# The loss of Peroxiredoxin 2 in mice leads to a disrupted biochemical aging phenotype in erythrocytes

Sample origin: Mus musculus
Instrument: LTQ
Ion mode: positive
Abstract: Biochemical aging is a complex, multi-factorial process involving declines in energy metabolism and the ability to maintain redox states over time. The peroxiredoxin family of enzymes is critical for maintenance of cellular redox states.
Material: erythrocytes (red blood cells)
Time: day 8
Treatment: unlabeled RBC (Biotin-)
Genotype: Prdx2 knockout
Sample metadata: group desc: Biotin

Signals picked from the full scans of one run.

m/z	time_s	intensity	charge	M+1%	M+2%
369.9	66	1.3e4	-	-	-
109.0	67	2.0e4	-	-	-
280.9	67	1.6e4	-	-	-
113.1	67	1.6e4	-	-	-
212.9	67	5.8e4	-	-	-
258.8	67	1.6e4	-	-	-
221.2	67	1.5e4	-	-	-
374.9	67	1.2e4	-	-	-
224.4	67	1.2e4	-	-	-
266.0	67	1.2e4	-	-	-
546.9	68	4.3e4	1	53	-
175.1	68	3.7e4	-	-	-
224.9	68	3.0e4	-	-	-
515.0	68	2.3e4	-	-	-
368.8	68	1.7e4	-	-	-
191.1	68	1.6e4	-	-	-
513.0	68	1.4e4	-	-	-
464.8	68	1.2e4	-	-	-
241.2	68	1.2e4	-	-	-
285.2	68	1.1e4	-	-	-
489.1	68	2.1e4	-	-	-
101.2	68	2.4e4	-	-	-
221.9	68	1.9e4	-	-	-
216.2	68	1.8e4	-	-	-
142.1	69	1.3e4	-	-	-
229.2	69	5.4e4	-	-	-
290.1	69	1.6e4	-	-	-
247.2	70	2.1e4	-	-	-
331.2	70	1.4e4	-	-	-
392.5	70	1.3e4	-	-	-
668.2	70	1.3e4	1	33	-
215.1	70	3.2e4	-	-	-
670.9	70	3.1e4	1	17	-
394.5	70	2.5e4	-	-	-
244.7	70	2.0e4	-	-	-
276.3	70	1.4e4	-	-	-
131.1	70	5.1e4	-	-	-
103.2	70	4.6e4	-	-	-
128.1	70	3.9e4	-	-	-
161.1	70	2.6e4	-	-	-
